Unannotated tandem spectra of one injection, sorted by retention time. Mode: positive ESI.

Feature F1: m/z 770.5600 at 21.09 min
629.5925:100 628.6937:29 627.5988:11

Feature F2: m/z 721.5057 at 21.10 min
607.3902:5 551.3240:6 281.3030:6 280.3001:10 185.0766:14 184.0731:100

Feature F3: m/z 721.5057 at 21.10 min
704.5536:7 703.7996:8 703.0877:10 684.9219:4 663.5210:5 661.3331:11 598.6432:4 597.5414:26 596.6155:19 591.3729:10 575.7275:7 551.4333:4 479.4116:4 437.4576:5 283.2692:7 281.2489:9 280.3138:18 262.9225:4 255.2685:7 185.1174:9 184.0628:100

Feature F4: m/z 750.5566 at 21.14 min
387.2888:5 186.0778:9 185.0769:24 184.0732:100 146.9817:8

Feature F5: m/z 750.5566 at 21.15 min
732.7858:10 707.5986:7 706.5735:6 663.5604:8 651.7286:6 626.6375:47 625.6059:61 609.7015:5 392.3097:6 390.3270:19 387.3098:8 364.3305:19 361.3911:5 185.0768:18 184.0927:100

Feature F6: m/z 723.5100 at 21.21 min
706.5276:22 705.6019:35 704.7733:14 688.5610:4 679.5356:9 665.5490:9 664.4620:100 663.4788:36 625.5168:47 608.4537:5 607.4342:8 599.6097:45 598.6242:28 593.4622:5 582.5175:6 581.2372:8 578.9810:4 535.4761:4 505.4837:4 477.4919:4 187.0917:6 186.1613:15 185.0713:8 184.0192:25

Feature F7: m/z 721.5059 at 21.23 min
186.0778:20 185.0769:32 184.0733:100

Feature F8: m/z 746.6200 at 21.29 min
728.6824:6 727.6998:6 605.5907:28 604.6349:14 185.0158:12 184.0845:100

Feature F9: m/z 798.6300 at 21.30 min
739.5859:9 738.5795:32 614.5746:4 185.0141:15 184.0929:100

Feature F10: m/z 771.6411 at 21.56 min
753.7864:13 712.6786:8 711.6860:30 710.7397:5 630.7087:5 184.0778:100

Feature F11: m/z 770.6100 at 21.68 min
711.6334:8 710.6409:24 629.6508:100 502.3995:8 407.3792:6 364.3138:8 184.0925:83

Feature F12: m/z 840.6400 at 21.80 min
186.0633:5 185.0830:20 184.0891:100

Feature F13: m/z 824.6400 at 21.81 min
781.5585:12 765.6148:31 764.6105:14 681.9460:6 506.4547:4 186.0790:7 185.0528:26 184.0381:100

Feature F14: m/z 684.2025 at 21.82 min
475.0024:7 429.0885:30 418.9957:6 400.9847:17 359.0282:91 355.0698:65 341.0178:100 299.0616:16 294.3157:5 292.2999:10 285.0095:23 281.0510:18 266.9993:8 266.2841:82 239.0951:16 225.0430:34 223.0638:9 221.0845:47 207.0318:7 167.0553:4 149.0449:34 147.0659:7

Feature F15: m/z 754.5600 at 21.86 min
736.6541:31 735.6747:27 394.3169:41 393.3257:100 392.3387:79 363.3024:11 362.2896:24 361.2931:16

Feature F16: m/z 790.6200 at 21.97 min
747.5294:11 185.0231:15 184.0768:100

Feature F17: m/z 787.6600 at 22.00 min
769.8594:17 768.8770:6 186.1820:6 185.0833:24 184.1019:100

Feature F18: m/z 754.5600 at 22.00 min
736.6331:35 735.6529:8 695.5369:4 613.6086:12 394.3290:56 393.3445:100 392.3455:68 363.2907:15 362.3139:25 361.2969:17

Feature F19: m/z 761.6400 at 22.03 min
743.6684:18 186.0945:10 185.0468:25 184.0900:100

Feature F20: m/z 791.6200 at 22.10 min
186.0777:16 185.0770:28 184.0733:100

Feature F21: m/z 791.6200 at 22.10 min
186.0511:11 185.0511:26 184.0624:100

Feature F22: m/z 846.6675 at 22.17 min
844.8555:5 787.5563:13 528.0502:7 415.1107:5 372.7219:5 372.0300:5 329.7022:5 305.8293:4 292.8053:5 214.1007:5 208.0177:5 184.0732:100 160.9841:5 146.9822:12 119.9294:5

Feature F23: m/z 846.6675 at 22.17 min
816.6366:11 788.7528:100 787.6823:48 661.7090:43

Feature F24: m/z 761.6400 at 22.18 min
743.7422:15 186.0718:10 185.0556:27 184.0588:100

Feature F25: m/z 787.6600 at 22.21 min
769.7412:15 186.0941:8 185.0758:25 184.0593:100

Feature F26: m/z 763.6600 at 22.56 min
639.5881:19 638.5842:15 186.0777:8 185.0770:22 184.0733:100

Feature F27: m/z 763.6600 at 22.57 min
745.7340:9 639.6994:100 638.7162:91 186.0703:6 185.0395:21 184.0426:80

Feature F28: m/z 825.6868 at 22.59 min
807.7051:15 796.3825:7 795.5312:5 766.6334:16 765.6378:7 184.9943:6 184.0658:100

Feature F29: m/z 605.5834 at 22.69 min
605.5902:6 588.6078:100 587.9063:10 570.5603:68 346.3568:50 299.2668:64

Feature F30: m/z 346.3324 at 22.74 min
329.2961:6 328.3376:5 272.3076:100 254.3056:50 253.3168:9 163.1534:4 158.2047:6 150.1583:5 149.1616:13 135.1071:24 121.0884:17 111.0904:7 95.1147:7 93.1188:6 81.0956:9

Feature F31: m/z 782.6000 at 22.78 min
393.2950:7 391.3115:23 390.3080:34 389.3047:18 295.3181:5 294.3154:5 185.0770:5 184.0732:100 146.9814:8

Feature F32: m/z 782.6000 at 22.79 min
764.7482:32 763.7566:21 723.6473:10 722.6849:10 394.3302:42 393.3669:100 392.3796:80 391.4148:23 390.3709:38 389.3883:22 184.0527:7

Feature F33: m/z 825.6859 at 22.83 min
807.7985:23 796.1954:5 766.7065:38 765.7537:27 764.7965:4 184.0355:100

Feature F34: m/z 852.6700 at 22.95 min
822.3736:6 809.7797:9 793.7495:57 792.7025:38 186.1556:6 185.0735:22 184.0542:100

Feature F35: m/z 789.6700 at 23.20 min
771.7471:8 770.7513:16 185.0007:16 184.0464:100

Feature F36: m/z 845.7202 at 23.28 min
613.6072:6 612.6075:10 521.8304:12 521.3270:7 520.8289:4 185.0771:7 184.0732:100 104.1064:7

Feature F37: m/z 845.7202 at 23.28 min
837.2144:48 836.4371:100 827.7240:36 826.2620:4 818.2928:4 816.7295:11 815.8790:51 814.0768:5 809.6893:7 807.8163:8 807.0748:22 787.6218:4 786.6948:8 785.8017:4 781.7331:4 754.3522:13 744.8242:4 662.5057:16 631.6388:30 630.7069:34 612.8705:6 607.4415:7 530.9585:23 529.9364:19 521.9023:6 521.0352:13 460.4709:11 184.1331:25

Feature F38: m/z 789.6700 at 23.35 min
771.6931:8 770.6878:13 185.0401:18 184.0416:100

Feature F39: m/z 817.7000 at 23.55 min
799.8834:14 186.0526:9 185.0327:26 184.0532:100

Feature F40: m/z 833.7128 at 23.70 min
824.8922:11 824.0759:7 815.6846:11 804.4055:36 803.4421:4 774.6604:6 618.7114:6 184.0451:100

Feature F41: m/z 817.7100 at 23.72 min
799.7344:17 788.3800:4 787.3942:7 761.6575:45 760.7730:6 757.6086:5 186.0484:7 185.0072:25 184.0481:100

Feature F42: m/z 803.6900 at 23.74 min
785.7661:8 784.7650:19 185.0382:16 184.0941:100

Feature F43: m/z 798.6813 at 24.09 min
264.2684:9 185.0768:7 184.0733:100

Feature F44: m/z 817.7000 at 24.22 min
799.8217:25 186.0671:8 185.0771:28 184.0511:100

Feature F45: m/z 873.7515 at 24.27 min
873.7644:100 865.2916:3 864.4670:6 856.7782:27 855.8952:32 855.1353:23 844.8610:11 839.7213:4 838.8535:11 837.8768:17 815.6902:8 814.7146:19 813.8021:11 773.9960:4 767.6434:3 761.7175:3 750.6976:5 722.1450:3 690.4222:18 688.6605:6 635.4465:12 634.5170:3 629.5191:4 615.5002:3 600.7692:5 599.5580:23 557.8882:4 184.0662:4

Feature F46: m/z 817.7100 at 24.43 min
799.7800:27 186.0232:9 185.0399:25 184.0354:100

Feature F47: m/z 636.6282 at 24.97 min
636.6339:100 627.7765:6 619.3708:21 618.5920:97 581.3041:12 576.3843:5 310.3041:4 309.3410:4

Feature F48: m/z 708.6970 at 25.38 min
691.5486:39 690.7333:92 690.0299:22 681.7100:5 673.5101:17 672.7947:11 664.5998:8 663.5419:100 662.5311:17 652.5981:8 651.6422:9 650.6633:68 649.5262:7 648.5045:23 647.5646:6 632.7937:27 632.1647:6 621.4940:5 620.4055:6 619.4016:7 607.4662:5 578.4507:6 520.4249:7 517.1862:5 480.4520:5 452.4692:5 411.4340:11 311.3881:8

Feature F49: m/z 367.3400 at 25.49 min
349.2533:48 311.3501:35 301.3505:23 297.2474:20 287.3074:18 283.2882:23 273.3009:27 271.2553:23 259.3062:26 255.2373:66 247.2950:30 241.2463:91 233.2560:24 227.2187:39 219.2753:66 213.1744:36 201.1841:31 199.1974:31 187.2018:37 175.1949:19 173.1834:47 161.1708:30 159.1707:100 149.1599:25 147.1280:79 145.1516:99 133.1194:69 105.1034:19

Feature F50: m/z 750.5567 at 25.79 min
733.6755:22 732.7812:41 731.8129:35 715.6607:10 714.6367:4 692.5341:6 691.5760:5 690.6791:10 689.8260:6 626.6451:14 575.6501:24 563.5934:7 561.5417:28 547.5678:7 535.5178:6 533.5914:7 519.5571:11 507.4662:22 505.4811:13 493.4927:18 491.4507:28 479.4600:28 477.4054:24 467.4365:5 465.4482:9 453.4481:100 451.3970:27 432.3931:5

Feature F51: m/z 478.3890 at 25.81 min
478.3822:100 469.6990:6 462.1379:3 461.2535:55 460.3463:44 459.5582:16 443.2684:18 442.2356:6 437.1078:3 435.1981:5 434.3023:4 433.2836:6 421.1965:10 420.2485:12 419.1935:15 418.2547:13 417.3499:9 415.2991:5 401.3693:3 393.1694:4 391.2495:6 390.1977:4 365.2470:4 361.2019:4 348.3242:4 321.2224:4 292.2545:3 157.0976:4

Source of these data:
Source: Homo sapiens
MS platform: LTQ Velos ETD
Run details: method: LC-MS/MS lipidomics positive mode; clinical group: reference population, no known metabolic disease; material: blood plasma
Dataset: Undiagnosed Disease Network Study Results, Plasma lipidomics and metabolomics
